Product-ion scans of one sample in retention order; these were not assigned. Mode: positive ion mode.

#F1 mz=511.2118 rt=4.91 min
142.940=0.03 214.169=0.03 247.165=0.06 272.993=0.04 337.253=0.04 357.279=0.16 372.155=0.03 383.084=0.03 395.229=0.30 396.230=0.11 413.236=0.70 414.241=0.28 431.245=0.38 432.248=0.08 443.033=0.03 449.256=0.17 450.255=0.06 493.192=0.62 494.194=0.14 495.184=0.04 508.305=0.05 509.322=0.05 511.205=1.00

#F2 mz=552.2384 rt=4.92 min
93.069=0.03 121.102=0.03 149.134=0.03 163.146=0.03 203.176=0.04 215.183=0.05 303.130=0.04 357.281=0.14 395.225=0.65 396.230=0.18 413.236=1.00 414.239=0.21 415.237=0.04 431.247=0.52 432.251=0.15 449.258=0.33 450.257=0.10 493.194=0.67 494.197=0.20 495.203=0.09 511.204=0.81 512.204=0.20 513.201=0.08 529.212=0.74 530.219=0.20 531.217=0.08 547.226=0.18 549.152=0.03

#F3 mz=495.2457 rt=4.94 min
107.083=0.05 120.957=0.07 159.116=0.06 173.130=0.07 259.205=0.05 306.147=0.06 357.281=0.15 379.246=0.05 395.255=0.08 397.271=1.00 398.274=0.15 492.329=0.05

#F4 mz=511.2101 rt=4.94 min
95.085=0.08 109.103=0.07 123.115=0.06 135.119=0.14 136.917=0.06 142.937=0.06 215.180=0.14 283.087=0.06 285.112=0.07 383.076=0.06 395.225=1.00 396.229=0.27 413.237=0.92 414.242=0.47 431.246=0.55 432.255=0.28 449.257=0.54 493.195=0.38 494.202=0.09 511.203=0.50

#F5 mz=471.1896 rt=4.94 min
91.049=0.06 95.086=0.05 103.045=0.05 117.070=0.05 149.129=0.05 167.085=0.16 181.107=0.05 193.104=0.05 195.121=0.05 196.112=0.27 211.112=0.16 213.162=0.04 224.104=0.06 252.138=1.00 253.140=0.22 282.149=0.65 283.156=0.09

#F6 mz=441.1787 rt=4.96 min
91.054=0.05 117.069=0.05 196.112=0.35 197.116=0.05 224.106=0.06 252.138=1.00 253.142=0.16

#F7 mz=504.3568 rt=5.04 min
128.985=0.07 130.067=0.05 146.998=0.04 190.989=0.05 192.945=0.04 254.076=0.04 259.048=0.06 260.077=0.05 307.022=0.06 347.130=0.04 351.253=0.04 369.011=0.05 425.319=0.05 444.291=0.05 449.318=0.04 458.182=0.07 467.325=0.25 468.342=0.04 485.339=1.00 486.343=0.26 487.338=0.06 499.146=0.05 504.351=0.19

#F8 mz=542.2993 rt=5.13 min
103.040=0.06 142.939=0.05 162.113=1.00 163.117=0.14 339.174=0.05 381.181=0.06 387.100=0.05 387.827=0.05 438.317=0.05 483.215=0.16

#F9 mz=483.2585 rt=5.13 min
162.112=0.33 210.127=0.07 211.134=0.09 239.126=0.04 266.153=0.69 267.157=1.00 268.162=0.24 269.164=0.07

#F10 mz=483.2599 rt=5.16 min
81.034=0.03 93.069=0.05 162.112=0.24 163.111=0.04 200.984=0.03 210.129=0.15 211.131=0.07 239.124=0.04 240.131=0.05 266.154=0.74 267.158=1.00 268.162=0.24 269.168=0.04 359.159=0.03 425.178=0.04 425.307=0.05 469.294=0.03

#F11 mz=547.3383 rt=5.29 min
124.075=0.12 134.094=0.06 142.936=0.10 162.112=0.77 163.116=0.07 166.085=0.09 170.041=0.05 180.102=0.63 181.105=0.10 255.150=0.09 257.164=0.11 297.160=0.07 298.166=0.05 303.170=0.27 304.173=0.05 357.284=0.06 397.275=0.07 422.241=0.13 487.261=0.06 493.284=0.05 505.290=0.08 511.299=0.17 523.296=0.20 524.299=0.05 526.316=0.05 529.321=0.05 544.326=1.00 545.332=0.50

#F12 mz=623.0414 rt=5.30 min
166.085=0.09 289.943=0.07 331.953=0.07 351.961=0.09 353.954=0.06 393.969=0.17 413.976=0.10 415.971=0.13 455.985=0.12 475.994=0.17 477.990=0.28 478.987=0.06 540.005=1.00 541.005=0.13 558.016=0.31

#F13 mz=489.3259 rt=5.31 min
103.039=0.06 162.111=0.47 163.109=0.07 164.116=0.09 175.117=0.06 199.063=0.11 210.958=0.07 217.076=0.08 317.034=0.06 326.172=0.06 335.044=0.06 427.184=0.06 471.314=0.08 487.316=0.07 487.359=0.05 489.319=1.00

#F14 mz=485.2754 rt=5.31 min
103.040=0.06 121.102=0.03 162.112=1.00 163.114=0.14 180.932=0.04 324.162=0.08 325.166=0.04 395.089=0.03 403.236=0.03 426.192=0.15 427.197=0.06 465.314=0.03 468.317=0.05

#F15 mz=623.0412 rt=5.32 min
269.937=0.05 274.928=0.05 331.952=0.10 351.959=0.09 352.943=0.05 353.958=0.07 373.963=0.05 393.970=0.20 395.966=0.04 413.976=0.17 415.971=0.11 455.987=0.21 457.982=0.07 475.998=0.19 477.991=0.32 540.007=0.97 541.010=0.09 558.016=0.33 623.033=1.00

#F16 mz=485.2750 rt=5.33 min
103.040=0.05 162.112=1.00 220.938=0.05 255.211=0.06 277.220=0.05 324.167=0.04 426.197=0.13 483.300=0.05

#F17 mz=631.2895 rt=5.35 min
58.959=0.03 180.101=0.29 303.172=0.11 329.120=0.38 330.123=0.09 332.120=0.03 341.116=0.05 347.128=0.76 348.133=0.10 349.140=0.03 359.127=0.11 365.139=0.64 366.143=0.11 367.160=0.05 377.139=0.10 383.119=0.08 401.138=0.08 417.659=0.05 452.187=0.16 453.185=0.08 480.221=0.04 480.250=0.04 506.197=0.17 507.189=0.05 508.214=0.41 509.214=0.11 510.223=0.06 631.281=1.00

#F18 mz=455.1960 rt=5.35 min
210.127=0.21 266.154=1.00 267.158=0.21

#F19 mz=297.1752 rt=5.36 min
106.065=0.14 110.060=0.31 120.080=0.16 121.085=0.05 124.073=0.16 125.083=0.39 126.090=0.41 127.093=0.04 131.072=0.94 132.080=0.09 136.076=0.09 154.075=0.96 162.091=0.07 164.071=0.28 165.075=0.05 166.086=1.00 167.090=0.13 172.086=0.06 179.096=0.12 180.101=0.84 181.105=0.17 211.122=0.06 212.131=0.04 225.136=0.07 235.128=0.08 271.143=0.17 272.145=0.04 285.155=0.11

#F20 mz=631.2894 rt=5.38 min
162.115=0.02 180.102=0.14 181.105=0.03 303.167=0.06 329.119=0.32 330.125=0.09 341.117=0.05 342.128=0.03 347.127=0.65 348.129=0.16 349.132=0.02 359.125=0.09 365.139=0.52 366.139=0.14 367.156=0.03 377.137=0.07 381.120=0.03 401.146=0.04 403.155=0.02 452.187=0.14 453.192=0.03 464.236=0.03 506.195=0.19 507.195=0.04 508.213=0.33 509.214=0.14 524.206=0.04 631.281=1.00

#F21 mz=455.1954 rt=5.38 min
210.128=0.17 238.121=0.03 266.154=1.00 267.157=0.15 307.242=0.03 325.254=0.04

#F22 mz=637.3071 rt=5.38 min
180.101=0.18 195.958=0.13 224.063=0.23 303.172=0.07 313.150=0.19 315.162=0.06 335.133=1.00 336.138=0.18 337.163=0.06 345.154=0.08 347.129=0.43 348.133=0.15 352.124=0.06 353.141=0.07 365.138=0.08 387.130=0.34 388.137=0.16 389.142=0.18 479.204=0.06 492.204=0.07 493.190=0.07 511.188=0.07 512.214=0.22 513.211=0.06 514.232=0.07 617.294=0.14 618.287=0.12 635.279=0.08

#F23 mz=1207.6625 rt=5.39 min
357.289=0.03 615.316=1.00 616.320=0.40 617.322=0.12 631.287=0.04

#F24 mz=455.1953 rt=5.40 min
72.041=0.03 109.102=0.03 171.116=0.03 210.128=0.24 265.194=0.04 266.155=1.00 267.156=0.15 281.226=0.07 282.228=0.04 307.241=0.13 325.252=0.18 326.258=0.04 453.252=0.05

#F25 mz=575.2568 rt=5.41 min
121.099=0.10 136.921=0.22 147.116=0.07 161.132=0.12 172.941=0.18 177.947=0.09 190.955=0.09 195.957=0.14 213.968=0.11 267.090=0.07 320.125=0.08 347.057=0.08 395.227=0.54 396.231=0.19 398.101=0.06 411.216=0.08 412.218=0.08 413.236=1.00 414.243=0.24 415.245=0.07 417.231=0.06 431.243=0.22 432.250=0.09 493.199=0.34 494.199=0.09 495.197=0.06 511.199=0.31 555.264=0.06

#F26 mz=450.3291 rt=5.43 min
107.085=0.43 145.085=0.37 159.115=0.55 160.111=0.35 173.132=0.37 187.097=0.61 192.082=1.00 199.147=0.57 204.103=0.35 205.106=0.40 215.183=0.43 233.137=0.90 238.122=0.35 243.172=0.34 246.149=0.49 249.138=0.89 260.168=0.34 275.154=0.37 281.180=0.38 281.225=0.33 307.246=0.46 321.262=0.45 339.270=0.46 340.271=0.46 379.218=0.96 407.206=0.37 425.224=0.94 431.231=0.48

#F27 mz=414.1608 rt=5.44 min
130.064=0.09 149.131=0.05 165.057=0.06 205.071=0.12 220.096=1.00 221.100=0.10 277.091=0.06 279.099=0.07 291.063=0.06 305.042=0.06 320.070=0.07 323.088=0.08 324.104=0.06 338.103=0.08 338.132=0.09 350.080=0.11 351.074=0.08 352.121=0.14 353.119=0.06 365.103=0.17 366.100=0.61 367.103=0.14 381.122=0.38 382.127=0.15 396.144=0.12 399.133=0.09 412.293=0.05 414.156=0.37

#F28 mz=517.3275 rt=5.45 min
256.211=0.03 365.319=0.05 383.330=0.07 401.342=0.04 413.236=0.11 429.230=0.28 430.236=0.06 431.243=0.15 447.240=0.28 448.247=0.10 449.256=0.14 450.254=0.04 463.284=0.06 464.289=0.04 465.252=1.00 466.252=0.21 467.265=0.12 468.281=0.04 493.246=0.03

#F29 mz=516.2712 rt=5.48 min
143.084=0.03 255.212=0.03 365.317=0.07 383.330=0.08 395.226=0.06 413.234=0.15 427.685=0.03 429.236=0.21 430.234=0.09 431.248=0.18 432.267=0.03 447.242=0.29 448.245=0.08 449.258=0.26 450.255=0.07 463.290=0.11 464.277=0.03 465.254=1.00 466.254=0.19 467.265=0.14 468.272=0.04 475.243=0.04 479.226=0.03 493.245=0.03

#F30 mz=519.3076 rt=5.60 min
395.227=0.16 396.236=0.04 413.237=0.57 414.242=0.17 431.247=1.00 432.249=0.30 433.252=0.07 434.253=0.04 447.238=0.06 449.255=0.88 450.263=0.22 467.267=0.54 468.269=0.18 469.268=0.06 477.252=0.10 495.263=0.10 496.275=0.05

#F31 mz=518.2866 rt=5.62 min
395.229=0.23 396.230=0.05 413.236=0.71 414.240=0.23 415.242=0.04 431.248=1.00 432.251=0.27 433.249=0.05 449.257=0.92 450.263=0.24 467.268=0.58 468.270=0.19 477.251=0.05 495.263=0.07

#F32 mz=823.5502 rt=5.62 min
339.279=0.02 357.278=0.04 358.288=0.01 381.326=0.01 399.329=0.02 413.240=0.01 417.334=0.01 431.257=0.03 432.249=0.01 435.182=0.01 435.347=0.01 437.270=0.07 447.236=0.01 449.259=0.04 467.262=0.02 468.247=0.01 600.378=0.01 609.385=0.03 627.395=0.02 627.892=0.02 628.390=0.01 757.514=0.02 787.501=0.02 805.529=0.07 806.532=0.03 807.549=0.01 821.516=0.03 823.540=1.00

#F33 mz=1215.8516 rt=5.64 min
435.246=0.03 819.514=0.09 820.514=0.12 821.522=1.00 822.526=0.46 823.540=0.99 824.544=0.47 825.541=0.19 826.528=0.07 827.543=0.09 829.568=0.04 1213.816=0.07

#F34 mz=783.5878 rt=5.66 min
309.258=0.27 310.262=0.07 337.252=0.14 338.254=0.04 355.263=0.52 356.267=0.13 357.276=0.12 358.283=0.03 373.274=1.00 374.277=0.27 375.281=0.04 391.284=0.56 392.288=0.16

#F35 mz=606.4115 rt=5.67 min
303.170=0.03 309.259=0.08 355.261=0.10 357.279=0.15 373.276=0.16 374.275=0.05 391.282=0.06 392.250=0.13 392.295=0.03 392.749=0.04 401.253=0.44 401.754=0.29 402.265=0.03 403.752=0.04 410.257=1.00 410.759=0.50 411.261=0.23 553.215=0.03 577.219=0.03 597.907=0.03 606.405=0.18

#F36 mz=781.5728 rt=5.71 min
226.951=0.05 309.255=0.15 337.257=0.07 355.263=0.56 356.268=0.12 373.274=1.00 374.280=0.18 375.286=0.09 391.284=0.58 392.290=0.12 435.255=0.06 704.885=0.05

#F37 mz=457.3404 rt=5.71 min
107.085=0.04 173.131=0.04 213.165=0.04 266.158=0.03 355.264=0.05 377.089=0.04 381.213=0.04 413.266=1.00 414.270=0.42 416.289=0.04 420.232=0.04 429.232=0.04 431.271=0.06 437.244=0.07 439.327=0.11 440.333=0.06 447.248=0.03 449.247=0.04 455.307=0.04

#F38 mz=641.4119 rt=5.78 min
142.939=1.00 164.924=0.83 437.198=0.75 439.212=0.70 464.846=0.80 571.296=0.70 630.309=0.77

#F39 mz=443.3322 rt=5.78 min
81.071=0.06 203.159=0.05 212.167=0.06 349.997=0.05 407.299=0.08 425.316=1.00 426.319=0.48 427.335=0.06 443.327=0.88

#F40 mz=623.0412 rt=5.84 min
289.943=0.05 331.954=0.10 333.948=0.05 351.959=0.13 353.957=0.07 354.940=0.05 393.972=0.17 395.968=0.08 413.976=0.15 415.972=0.18 455.985=0.18 457.985=0.08 475.993=0.27 477.989=0.46 478.989=0.07 540.007=1.00 541.009=0.18 558.016=0.33 559.018=0.06

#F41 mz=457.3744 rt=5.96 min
93.070=0.04 95.086=0.05 107.085=0.09 109.101=0.08 119.085=0.03 133.100=0.10 135.115=0.07 145.102=0.04 147.118=0.07 149.133=0.07 161.133=0.05 175.147=0.08 187.147=0.05 189.162=0.04 195.137=0.04 201.163=0.08 357.281=0.13 358.279=0.04 395.232=0.05 413.241=0.07 415.282=1.00 415.327=0.04 416.286=0.25 431.242=0.18 432.248=0.06 433.294=0.10 449.254=0.18 450.260=0.04

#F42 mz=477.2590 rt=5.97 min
121.067=0.05 121.100=0.06 135.113=0.05 165.090=0.05 257.102=0.04 269.107=0.05 395.226=0.20 396.233=0.10 413.239=0.51 414.243=0.12 415.283=0.30 416.293=0.14 419.243=0.11 419.281=0.08 431.245=1.00 432.255=0.30 433.255=0.05 437.270=0.13 438.271=0.07 449.260=0.68 450.262=0.24 451.250=0.06 452.255=0.05 467.269=0.30 468.271=0.14

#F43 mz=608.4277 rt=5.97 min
339.269=0.05 357.279=1.00 358.282=0.27 403.269=0.07 403.769=0.03 412.274=0.08 412.776=0.06 421.280=0.05 421.781=0.04 431.247=0.04 449.256=0.07 467.266=0.05 599.414=0.04 608.421=0.13

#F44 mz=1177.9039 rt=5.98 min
357.279=0.83 358.282=0.22 375.290=0.44 376.293=0.11 393.300=0.08 767.583=0.14 768.586=0.07 785.594=1.00 786.596=0.65 787.600=0.19

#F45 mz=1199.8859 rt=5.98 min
415.282=0.63 416.286=0.16 433.292=0.09 608.419=0.03 807.575=1.00 808.578=0.52 809.582=0.15

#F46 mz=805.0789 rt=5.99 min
357.279=0.05 413.267=0.09 415.282=1.00 416.286=0.20 433.293=0.15 434.296=0.03 608.420=0.26 608.922=0.19 609.423=0.09

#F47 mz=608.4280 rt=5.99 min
339.268=0.05 357.279=1.00 358.283=0.26 359.286=0.04 403.267=0.06 411.265=0.04 412.274=0.11 412.776=0.05 421.279=0.04 431.246=0.04 449.257=0.06 467.270=0.04 599.414=0.04 599.916=0.04 608.420=0.15

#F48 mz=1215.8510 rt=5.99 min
821.525=0.08 822.527=0.04 823.540=1.00 824.543=0.48 825.547=0.13 829.558=0.05

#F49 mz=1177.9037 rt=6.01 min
357.279=0.76 358.282=0.20 375.290=0.38 376.293=0.10 393.300=0.07 767.583=0.11 768.585=0.05 783.577=0.06 784.580=0.04 785.593=1.00 786.597=0.51 787.599=0.14

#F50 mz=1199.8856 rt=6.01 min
413.266=0.27 414.269=0.07 415.282=0.65 416.286=0.15 433.293=0.10 608.419=0.04 608.921=0.03 805.559=0.08 806.562=0.05 807.575=1.00 808.578=0.51 809.582=0.14

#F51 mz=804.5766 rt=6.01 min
357.279=0.07 413.266=1.00 414.270=0.24 415.282=0.92 416.286=0.15 433.293=0.14 607.412=0.11 607.914=0.09 608.419=0.24 608.921=0.18 609.423=0.08

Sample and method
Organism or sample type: Homo sapiens
Instrument: maXis
Study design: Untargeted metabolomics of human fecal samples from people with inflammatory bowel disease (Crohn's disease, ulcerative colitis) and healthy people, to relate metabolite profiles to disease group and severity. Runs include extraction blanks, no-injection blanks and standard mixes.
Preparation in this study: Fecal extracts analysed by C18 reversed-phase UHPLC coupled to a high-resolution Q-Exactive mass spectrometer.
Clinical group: Crohn's disease
Material: feces
Dataset: IBD Severity Part 2 Human Samples
Repository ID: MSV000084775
